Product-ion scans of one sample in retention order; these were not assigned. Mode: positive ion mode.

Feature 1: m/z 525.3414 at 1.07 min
  163.0876 = 0.25
  181.0971 = 0.14
  199.1098 = 0.19
  226.1530 = 0.19
  227.1103 = 0.19
  235.0885 = 0.14
  244.1296 = 0.16
  244.1637 = 0.47
  298.0784 = 0.14
  341.2172 = 1.00
  342.2247 = 0.16
  343.2108 = 0.14
  399.2775 = 0.15
  525.3381 = 0.15

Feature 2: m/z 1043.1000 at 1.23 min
  105.0709 = 0.56
  106.0752 = 0.08
  113.9776 = 0.08
  122.0983 = 1.00
  123.0995 = 0.26
  326.1894 = 0.08
  341.2153 = 0.08
  397.2108 = 0.08
  427.2181 = 0.09
  431.1841 = 0.08
  522.2495 = 0.08
  782.5855 = 0.08
  922.0065 = 0.38
  923.0257 = 0.17

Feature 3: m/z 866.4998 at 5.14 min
  173.0916 = 0.15
  229.1518 = 0.21
  277.2948 = 0.18
  290.1453 = 0.17
  344.1792 = 0.32
  444.2470 = 0.15
  473.2758 = 1.00
  474.2831 = 0.55
  489.3307 = 0.15
  523.2462 = 0.20
  719.3414 = 0.16
  763.9504 = 0.26
  764.4271 = 0.21
  848.4521 = 0.15

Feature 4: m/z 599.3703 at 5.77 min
  127.1655 = 0.19
  129.1052 = 0.16
  139.0989 = 0.17
  159.2016 = 0.17
  195.1465 = 0.15
  213.9691 = 0.21
  214.1000 = 0.16
  231.8990 = 0.17
  288.1578 = 0.17
  299.2596 = 1.00
  300.2657 = 0.18
  301.1182 = 0.37
  379.0787 = 0.16
  436.2929 = 0.16

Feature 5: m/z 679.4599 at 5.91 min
  221.1263 = 0.09
  228.9928 = 0.11
  254.1438 = 0.09
  276.1803 = 0.10
  287.1360 = 0.09
  297.0529 = 0.09
  380.1126 = 0.10
  389.9500 = 0.09
  424.2744 = 0.10
  437.1908 = 0.09
  455.2840 = 0.09
  488.0124 = 0.09
  601.1637 = 0.11
  679.4594 = 1.00

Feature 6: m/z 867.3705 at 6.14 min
  437.1924 = 0.08
  453.1676 = 1.00
  454.1709 = 0.31
  455.1703 = 0.16

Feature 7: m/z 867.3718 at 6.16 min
  437.1969 = 0.07
  453.1681 = 1.00
  454.1689 = 0.28
  455.1663 = 0.21
  456.1704 = 0.06

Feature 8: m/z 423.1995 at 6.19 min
  105.0669 = 0.14
  129.0554 = 0.16
  131.0071 = 0.14
  175.9593 = 0.13
  176.0674 = 0.14
  202.9569 = 0.13
  228.9717 = 0.15
  253.0135 = 0.19
  293.0747 = 0.14
  301.2095 = 0.15
  309.0677 = 0.16
  338.8468 = 0.16
  339.1469 = 0.14
  423.2012 = 1.00

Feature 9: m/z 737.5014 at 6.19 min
  176.0674 = 0.10
  185.1689 = 0.10
  192.0402 = 0.12
  323.8952 = 0.10
  344.1662 = 0.10
  410.2956 = 0.11
  419.2143 = 0.12
  437.1923 = 0.27
  438.1879 = 0.14
  532.8599 = 0.10
  601.3096 = 0.10
  627.3034 = 0.10
  643.3220 = 0.12
  737.5023 = 1.00

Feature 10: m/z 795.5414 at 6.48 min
  86.0968 = 0.16
  94.8913 = 0.13
  134.9661 = 0.12
  175.1297 = 0.20
  291.2094 = 0.20
  517.6979 = 0.14
  565.9863 = 0.12
  597.0278 = 0.12
  638.9883 = 0.14
  684.3016 = 0.16
  692.7781 = 0.19
  721.6356 = 0.14
  742.4988 = 0.13
  795.5394 = 1.00

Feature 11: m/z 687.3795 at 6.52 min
  62.0204 = 0.05
  317.1432 = 0.09
  335.1554 = 0.30
  338.1782 = 0.05
  353.1613 = 0.15
  364.1650 = 0.04
  409.1900 = 1.00
  410.1954 = 0.22
  411.1937 = 0.08
  539.2617 = 0.05
  595.3331 = 0.07
  597.3377 = 0.07
  685.4331 = 0.05

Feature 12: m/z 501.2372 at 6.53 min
  117.0929 = 0.11
  131.0028 = 0.13
  140.0691 = 0.12
  149.0573 = 0.12
  164.0336 = 0.11
  202.1143 = 0.16
  317.1417 = 0.24
  318.1437 = 0.20
  335.1523 = 1.00
  336.1618 = 0.35
  353.1660 = 0.56
  366.9510 = 0.12
  409.1880 = 0.43
  410.1899 = 0.13

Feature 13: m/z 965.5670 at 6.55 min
  292.8166 = 0.06
  301.1929 = 0.05
  351.7126 = 0.07
  392.9672 = 0.05
  409.1891 = 1.00
  410.1935 = 0.23
  411.1932 = 0.07
  595.3330 = 0.11
  609.3120 = 0.06
  668.0558 = 0.06
  687.3724 = 0.14
  689.3978 = 0.06
  711.1601 = 0.06
  739.6641 = 0.06

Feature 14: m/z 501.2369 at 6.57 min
  133.9933 = 0.11
  161.1361 = 0.12
  182.9898 = 0.11
  220.0129 = 0.14
  245.2108 = 0.13
  317.1438 = 0.27
  318.1432 = 0.16
  335.1516 = 1.00
  336.1513 = 0.22
  353.1648 = 0.28
  354.1732 = 0.13
  409.1088 = 0.13
  409.1939 = 0.30
  410.1992 = 0.29

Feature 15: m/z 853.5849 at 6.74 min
  133.0857 = 0.15
  140.0686 = 0.14
  216.1025 = 0.15
  233.1839 = 0.14
  338.8611 = 0.12
  379.2947 = 0.11
  408.3085 = 0.18
  435.1757 = 0.13
  456.1575 = 0.12
  530.2607 = 0.15
  607.1876 = 0.17
  642.1118 = 0.14
  682.3728 = 0.16
  853.5842 = 1.00

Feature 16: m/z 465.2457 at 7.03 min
  111.1011 = 0.14
  146.9820 = 0.10
  212.9902 = 0.10
  226.0693 = 0.11
  241.9284 = 0.11
  273.1855 = 0.12
  316.1183 = 0.10
  376.2430 = 0.10
  385.2904 = 0.18
  386.9880 = 0.11
  387.3166 = 0.12
  456.0564 = 0.12
  460.0941 = 0.11
  465.2453 = 1.00

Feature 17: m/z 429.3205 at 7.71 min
  79.0553 = 0.05
  111.0740 = 0.06
  121.0865 = 0.05
  236.1353 = 0.05
  251.0983 = 0.05
  267.1118 = 0.05
  294.8339 = 0.06
  310.2787 = 0.05
  324.3395 = 0.06
  326.2039 = 0.05
  351.6574 = 0.05
  367.2860 = 0.05
  411.3803 = 0.05
  429.3207 = 1.00

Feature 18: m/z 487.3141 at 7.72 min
  131.0870 = 0.59
  135.0217 = 0.77
  177.0904 = 0.76
  206.9501 = 0.62
  221.0553 = 0.63
  239.1170 = 0.61
  254.0459 = 0.75
  256.1003 = 0.71
  274.1053 = 0.82
  291.1289 = 1.00
  327.2927 = 0.64
  372.2439 = 0.64
  375.1925 = 0.67
  376.2511 = 0.67

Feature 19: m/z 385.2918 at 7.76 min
  140.9002 = 0.07
  149.0130 = 0.11
  153.1103 = 0.07
  156.0638 = 0.08
  167.0227 = 0.09
  230.9370 = 0.07
  246.9221 = 0.09
  266.1565 = 0.08
  267.2863 = 0.07
  324.3234 = 0.43
  324.3777 = 0.07
  325.3244 = 0.18
  326.3355 = 0.08
  385.2906 = 1.00

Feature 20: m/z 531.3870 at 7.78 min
  132.0992 = 0.08
  135.0061 = 0.09
  136.0142 = 0.09
  160.0352 = 0.08
  177.0738 = 0.10
  209.0627 = 0.10
  243.0984 = 0.09
  244.1564 = 0.09
  260.0883 = 0.09
  298.2531 = 0.09
  349.9991 = 0.08
  375.2292 = 0.09
  382.8068 = 0.08
  531.3860 = 1.00

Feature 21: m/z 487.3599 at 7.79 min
  81.9642 = 0.13
  140.0899 = 0.10
  194.1199 = 0.12
  239.0919 = 0.11
  257.0675 = 0.10
  273.1261 = 0.13
  283.2684 = 0.11
  291.1210 = 0.13
  340.3413 = 0.11
  389.1376 = 0.11
  395.1606 = 0.12
  485.3018 = 0.11
  485.3807 = 0.11
  487.3622 = 1.00

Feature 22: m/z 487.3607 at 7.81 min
  132.9873 = 0.12
  168.9736 = 0.13
  178.1230 = 0.11
  184.9824 = 0.12
  240.7240 = 0.15
  254.9939 = 0.12
  288.0463 = 0.14
  373.2221 = 0.13
  374.2405 = 0.13
  376.2429 = 0.13
  408.4015 = 0.15
  428.2127 = 0.11
  484.0987 = 0.11
  487.3587 = 1.00

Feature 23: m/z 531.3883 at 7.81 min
  163.1079 = 0.17
  190.7889 = 0.16
  197.8410 = 0.14
  242.1170 = 0.13
  243.1048 = 0.14
  260.1270 = 0.12
  262.1380 = 0.13
  262.1670 = 0.16
  273.0738 = 0.12
  298.1538 = 0.17
  305.1591 = 0.15
  419.2146 = 0.20
  529.3074 = 0.12
  531.3849 = 1.00

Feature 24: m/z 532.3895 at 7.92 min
  87.0484 = 0.41
  108.0868 = 0.54
  117.0926 = 0.71
  157.1236 = 0.84
  175.1338 = 1.00
  185.9084 = 0.51
  193.1440 = 0.44
  215.1630 = 0.46
  264.1698 = 0.43
  267.1929 = 0.45
  466.5083 = 0.52
  496.4985 = 0.44
  529.3239 = 0.43
  532.3903 = 0.61

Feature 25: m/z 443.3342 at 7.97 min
  86.1042 = 0.10
  95.0871 = 0.10
  102.0945 = 0.09
  133.0012 = 0.11
  134.9963 = 0.11
  163.1081 = 0.10
  210.1164 = 0.11
  237.1536 = 0.10
  283.2644 = 0.10
  284.2869 = 0.10
  340.3187 = 0.18
  341.3414 = 0.10
  349.0928 = 0.10
  443.3349 = 1.00

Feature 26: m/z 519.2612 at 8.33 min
  105.0750 = 0.16
  115.9639 = 0.14
  162.0457 = 0.16
  258.0342 = 0.15
  261.2020 = 0.15
  307.1120 = 0.14
  363.1720 = 0.45
  379.9456 = 0.14
  407.1607 = 0.17
  442.7687 = 0.14
  516.4002 = 0.16
  517.3835 = 0.14
  517.4488 = 0.14
  519.2612 = 1.00

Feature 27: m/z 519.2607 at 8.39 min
  133.1020 = 0.08
  184.0750 = 0.07
  184.8877 = 0.08
  189.9358 = 0.08
  281.1778 = 0.08
  307.1136 = 0.15
  362.2887 = 0.09
  363.1745 = 0.14
  364.1695 = 0.09
  419.2317 = 0.13
  443.1914 = 0.08
  469.2639 = 0.08
  517.3313 = 0.10
  519.2603 = 1.00

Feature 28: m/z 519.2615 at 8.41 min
  132.9874 = 0.14
  176.1652 = 0.14
  177.0926 = 0.17
  257.9675 = 0.11
  274.1130 = 0.12
  307.1055 = 0.14
  354.9934 = 0.14
  363.1711 = 0.15
  364.1754 = 0.12
  432.2580 = 0.12
  467.1139 = 0.11
  516.3716 = 0.11
  517.3625 = 0.26
  519.2635 = 1.00

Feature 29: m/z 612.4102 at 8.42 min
  101.0952 = 0.08
  175.1317 = 0.14
  206.1415 = 0.09
  244.8469 = 0.09
  273.1791 = 0.09
  273.2021 = 0.10
  304.9510 = 0.09
  353.2573 = 0.08
  360.9057 = 0.09
  443.9792 = 0.08
  519.2530 = 0.09
  520.0168 = 0.09
  609.3560 = 0.12
  612.4085 = 1.00

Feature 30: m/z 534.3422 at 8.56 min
  253.0394 = 0.10
  287.1903 = 0.11
  291.1794 = 0.11
  318.2159 = 0.10
  365.3190 = 0.09
  366.2207 = 0.13
  422.1815 = 0.09
  422.2157 = 0.26
  422.2548 = 0.21
  475.3348 = 0.10
  479.3349 = 0.09
  487.3163 = 0.10
  532.3893 = 0.14
  534.3425 = 1.00

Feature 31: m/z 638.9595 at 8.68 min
  117.0930 = 0.17
  128.0910 = 0.09
  134.0534 = 0.07
  215.1604 = 0.11
  233.1762 = 0.15
  249.1586 = 0.08
  258.0381 = 0.07
  447.3015 = 0.09
  525.1896 = 0.22
  574.4990 = 0.08
  581.2444 = 0.95
  582.2492 = 0.26
  636.1888 = 0.08
  637.3046 = 1.00

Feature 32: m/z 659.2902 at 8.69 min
  151.1472 = 0.06
  178.1262 = 0.05
  191.0230 = 0.05
  353.2248 = 0.05
  434.9580 = 0.06
  436.2234 = 0.05
  437.0667 = 0.05
  439.2056 = 0.05
  495.2652 = 0.18
  551.3303 = 0.11
  583.2415 = 0.07
  591.0557 = 0.05
  607.4021 = 0.07
  659.2889 = 1.00

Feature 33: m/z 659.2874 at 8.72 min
  328.9991 = 0.06
  330.2696 = 0.06
  332.8287 = 0.07
  346.2087 = 0.09
  346.8045 = 0.06
  363.1786 = 0.06
  379.8491 = 0.06
  439.2031 = 0.08
  495.2682 = 0.16
  551.3287 = 0.16
  607.3899 = 0.21
  639.3099 = 0.06
  656.4221 = 0.08
  659.2835 = 1.00

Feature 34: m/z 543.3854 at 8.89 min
  81.0704 = 0.17
  144.0801 = 0.15
  181.9531 = 0.12
  208.1755 = 0.13
  215.1371 = 0.14
  223.9638 = 0.15
  253.8743 = 0.15
  288.0157 = 0.13
  300.1960 = 0.15
  385.1714 = 0.13
  404.3817 = 0.13
  445.2318 = 0.12
  495.3778 = 0.13
  543.3890 = 1.00

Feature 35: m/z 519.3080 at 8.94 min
  87.9531 = 0.13
  97.0275 = 0.14
  105.0731 = 0.13
  231.1186 = 0.13
  250.1507 = 0.14
  264.1244 = 0.14
  303.1698 = 0.15
  344.1834 = 0.18
  349.1743 = 0.16
  405.2428 = 0.24
  406.2378 = 0.17
  516.3304 = 0.21
  517.3597 = 0.74
  519.3106 = 1.00

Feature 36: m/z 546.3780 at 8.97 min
  161.0619 = 0.16
  184.8960 = 0.13
  203.1781 = 0.14
  225.0827 = 0.21
  258.1464 = 0.18
  276.1650 = 0.15
  322.1342 = 0.20
  350.1893 = 0.13
  432.2338 = 0.16
  433.2588 = 0.14
  434.2491 = 0.28
  437.2069 = 0.19
  544.3819 = 0.20
  546.3758 = 1.00

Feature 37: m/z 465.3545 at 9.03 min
  82.9443 = 0.07
  190.1184 = 0.14
  190.1468 = 0.07
  191.1094 = 0.10
  231.0518 = 0.07
  232.1354 = 0.09
  250.1424 = 0.07
  328.3213 = 0.10
  353.2289 = 0.09
  354.2390 = 0.07
  368.3542 = 0.13
  423.2860 = 0.07
  463.2971 = 0.09
  465.3554 = 1.00

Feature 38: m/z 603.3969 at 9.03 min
  122.0946 = 0.13
  205.1405 = 0.11
  223.1453 = 0.11
  269.1490 = 0.12
  361.2119 = 0.19
  389.2107 = 0.12
  418.2623 = 0.12
  491.2797 = 0.24
  493.2739 = 0.13
  521.3923 = 0.13
  543.3766 = 0.17
  544.3707 = 0.14
  601.3514 = 0.12
  603.3948 = 1.00

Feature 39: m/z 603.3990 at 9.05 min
  223.1461 = 0.24
  253.0963 = 0.27
  256.1351 = 0.21
  325.2167 = 0.30
  335.1958 = 0.24
  362.1972 = 0.23
  362.2212 = 0.27
  409.2718 = 0.25
  410.2716 = 0.25
  491.2812 = 0.27
  521.4071 = 0.25
  523.4058 = 0.23
  543.3779 = 0.78
  603.3997 = 1.00

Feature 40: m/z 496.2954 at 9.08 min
  132.0994 = 0.11
  139.0778 = 0.11
  159.1213 = 0.11
  183.0787 = 0.10
  262.1607 = 0.11
  269.0581 = 0.11
  293.1295 = 0.11
  303.1693 = 0.10
  424.3058 = 0.13
  440.7951 = 0.10
  493.5478 = 0.10
  494.3579 = 0.10
  494.4056 = 0.13
  496.2957 = 1.00

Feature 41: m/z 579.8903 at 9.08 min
  88.0463 = 0.15
  115.0369 = 0.14
  123.1186 = 0.21
  200.1210 = 0.14
  203.1268 = 0.17
  271.9680 = 0.13
  325.2458 = 0.13
  368.3521 = 1.00
  369.3553 = 0.25
  370.3629 = 0.15
  409.2714 = 0.24
  497.3473 = 0.15
  521.3965 = 0.27
  577.3578 = 0.22

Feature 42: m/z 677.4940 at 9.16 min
  108.0880 = 0.15
  117.0924 = 0.42
  361.0950 = 0.14
  367.2842 = 0.13
  381.2986 = 0.17
  392.3373 = 0.13
  455.8492 = 0.13
  551.3366 = 0.17
  577.5266 = 0.14
  584.7120 = 0.13
  607.3922 = 0.30
  608.4017 = 0.19
  663.4556 = 1.00
  664.4556 = 0.13

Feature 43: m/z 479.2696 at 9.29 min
  124.9981 = 0.08
  129.8267 = 0.09
  140.0665 = 0.07
  147.1145 = 0.08
  149.0192 = 0.08
  155.0848 = 0.08
  164.9997 = 0.11
  184.8898 = 0.15
  245.1703 = 0.09
  297.1661 = 0.08
  364.2744 = 0.09
  443.2169 = 0.07
  477.3190 = 0.08
  479.2688 = 1.00

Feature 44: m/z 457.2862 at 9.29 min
  173.0445 = 0.12
  193.1908 = 0.12
  237.1595 = 0.13
  289.0962 = 0.33
  290.1010 = 0.14
  290.1385 = 0.12
  294.2399 = 0.13
  326.2646 = 0.12
  345.1655 = 0.84
  346.1615 = 0.24
  385.1444 = 0.13
  401.2246 = 1.00
  402.2281 = 0.11
  411.2651 = 0.15

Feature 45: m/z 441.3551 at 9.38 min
  122.0971 = 0.06
  131.1575 = 0.07
  137.1342 = 0.05
  156.1414 = 0.06
  165.0510 = 0.05
  179.0743 = 0.05
  181.0884 = 0.05
  183.0626 = 0.05
  259.2015 = 0.06
  296.2384 = 0.05
  390.3000 = 0.05
  399.2288 = 0.07
  413.9650 = 0.07
  441.3562 = 1.00

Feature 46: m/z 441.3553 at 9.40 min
  135.0121 = 0.09
  135.1230 = 0.10
  147.0927 = 0.08
  159.1160 = 0.09
  183.1510 = 0.08
  211.1372 = 0.09
  244.8433 = 0.10
  288.1404 = 0.09
  288.2653 = 0.09
  313.1032 = 0.09
  371.7024 = 0.10
  388.1029 = 0.08
  439.2744 = 0.08
  441.3537 = 1.00

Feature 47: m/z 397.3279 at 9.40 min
  95.0830 = 0.13
  105.0709 = 0.13
  109.1027 = 0.15
  125.0001 = 0.13
  133.0995 = 0.10
  176.0779 = 0.13
  242.0425 = 0.11
  246.1609 = 0.10
  267.1015 = 0.10
  269.1065 = 0.10
  299.2598 = 0.08
  309.1549 = 0.08
  395.2434 = 0.11
  397.3269 = 1.00

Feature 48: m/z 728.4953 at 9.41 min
  186.1203 = 0.09
  685.4362 = 1.00
  685.5629 = 0.04
  686.4385 = 0.56
  687.4399 = 0.20
  688.4476 = 0.04
  728.4911 = 0.08

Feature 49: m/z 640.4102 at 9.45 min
  87.0444 = 0.23
  203.1307 = 0.20
  204.1347 = 0.14
  207.1186 = 0.15
  232.9930 = 0.13
  239.1874 = 0.14
  378.2004 = 0.19
  486.4108 = 0.14
  578.5646 = 0.13
  637.3895 = 0.36
  638.3735 = 0.19
  638.4052 = 0.22
  638.4368 = 0.26
  640.4074 = 1.00

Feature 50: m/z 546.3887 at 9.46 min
  107.0898 = 0.21
  139.0768 = 0.89
  167.0725 = 0.78
  168.0741 = 0.26
  183.0679 = 0.38
  185.0816 = 1.00
  186.0893 = 0.47
  241.1282 = 0.22
  325.0915 = 0.22
  437.2171 = 0.35
  484.4049 = 0.27
  543.4246 = 0.35
  544.3658 = 0.37
  544.3986 = 0.24

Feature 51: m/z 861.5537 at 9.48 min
  199.1324 = 0.42
  415.1743 = 1.00
  416.1783 = 0.48
  471.2368 = 0.75
  472.2419 = 0.32
  527.2978 = 0.79
  528.3064 = 0.32
  563.2293 = 0.25
  581.2405 = 0.42
  582.2427 = 0.21
  619.2862 = 0.23
  637.3142 = 0.33
  685.4382 = 0.23
  731.4191 = 0.21

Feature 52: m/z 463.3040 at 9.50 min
  95.0891 = 0.11
  139.0405 = 0.11
  151.1494 = 0.14
  159.0638 = 0.13
  166.0844 = 0.13
  228.1037 = 0.13
  237.1017 = 0.13
  239.0525 = 0.13
  254.1315 = 0.11
  331.8073 = 0.12
  351.1791 = 0.29
  353.1934 = 0.22
  383.2007 = 0.11
  463.3004 = 1.00

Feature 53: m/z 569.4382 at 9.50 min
  157.1027 = 0.44
  184.0700 = 0.13
  184.8890 = 0.18
  219.1756 = 0.31
  220.1752 = 0.18
  225.1179 = 0.12
  251.1473 = 0.18
  261.1801 = 0.15
  307.2042 = 0.36
  363.2686 = 1.00
  364.2714 = 0.18
  511.2636 = 0.15
  567.3325 = 0.17
  569.4330 = 0.95

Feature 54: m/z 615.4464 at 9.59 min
  111.1178 = 0.15
  120.0866 = 0.16
  131.9874 = 0.15
  133.0985 = 0.16
  134.0186 = 0.14
  157.1239 = 0.16
  184.8929 = 0.14
  184.9175 = 0.14
  375.3103 = 0.17
  447.0375 = 0.14
  458.0281 = 0.16
  515.3201 = 0.16
  551.3549 = 0.15
  615.4447 = 1.00

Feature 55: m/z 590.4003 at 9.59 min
  135.1208 = 0.16
  180.1370 = 0.17
  193.1169 = 0.24
  254.0867 = 0.16
  265.1656 = 0.15
  286.1431 = 0.17
  310.3114 = 0.20
  329.1758 = 0.15
  476.2950 = 0.16
  478.2735 = 0.25
  531.3577 = 0.19
  587.4748 = 0.15
  588.4083 = 0.16
  590.4027 = 1.00

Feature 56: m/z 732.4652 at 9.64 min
  184.0737 = 0.10
  249.1115 = 0.07
  260.1623 = 0.19
  267.1178 = 0.07
  304.1449 = 0.09
  306.1742 = 0.14
  307.1761 = 0.07
  309.1369 = 0.18
  366.1935 = 0.07
  560.3206 = 0.08
  672.4393 = 0.10
  687.4371 = 0.15
  688.4387 = 0.16
  732.4661 = 1.00

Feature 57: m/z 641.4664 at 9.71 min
  216.1394 = 0.22
  232.1369 = 0.18
  234.1499 = 0.46
  244.1335 = 0.21
  260.1323 = 0.38
  262.1432 = 0.37
  280.1553 = 0.92
  281.1599 = 0.22
  298.1638 = 0.51
  474.2871 = 0.25
  477.3181 = 1.00
  478.3268 = 0.50
  584.3962 = 0.23
  586.4139 = 0.21

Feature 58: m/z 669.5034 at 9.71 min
  87.0462 = 0.82
  132.1044 = 1.00
  213.1065 = 0.51
  280.1551 = 0.76
  316.1115 = 0.51
  330.1978 = 0.52
  354.2261 = 0.54
  371.2332 = 0.51
  496.2800 = 0.50
  553.3448 = 0.63
  566.4175 = 0.49
  568.4254 = 0.59
  646.4176 = 0.88
  647.4560 = 0.74

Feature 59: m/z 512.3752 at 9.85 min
  105.0724 = 1.00
  106.0741 = 0.11
  118.0897 = 0.14
  122.0995 = 0.34
  125.0828 = 0.14
  133.0999 = 0.12
  149.0244 = 0.41
  158.9686 = 0.13
  209.1380 = 0.14
  210.1166 = 0.14
  244.8223 = 0.13
  330.8124 = 0.13
  441.3197 = 0.12
  448.0774 = 0.14

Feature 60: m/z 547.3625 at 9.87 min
  77.9805 = 0.12
  113.9859 = 0.11
  157.0841 = 0.74
  158.0884 = 0.17
  159.1159 = 0.11
  170.9977 = 0.12
  230.0529 = 0.13
  248.1339 = 0.24
  266.1408 = 0.12
  301.1429 = 0.35
  304.0835 = 0.11
  413.2650 = 1.00
  414.2677 = 0.19
  415.2662 = 0.15

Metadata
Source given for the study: Homo sapiens
Acquired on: maXis
Preparation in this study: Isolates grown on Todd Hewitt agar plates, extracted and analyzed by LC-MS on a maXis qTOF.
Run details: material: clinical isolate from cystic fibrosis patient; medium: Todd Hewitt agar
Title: CF Strains Todd Hewitt Agar
Tags: Cystic fibrosis, bacterial isolates
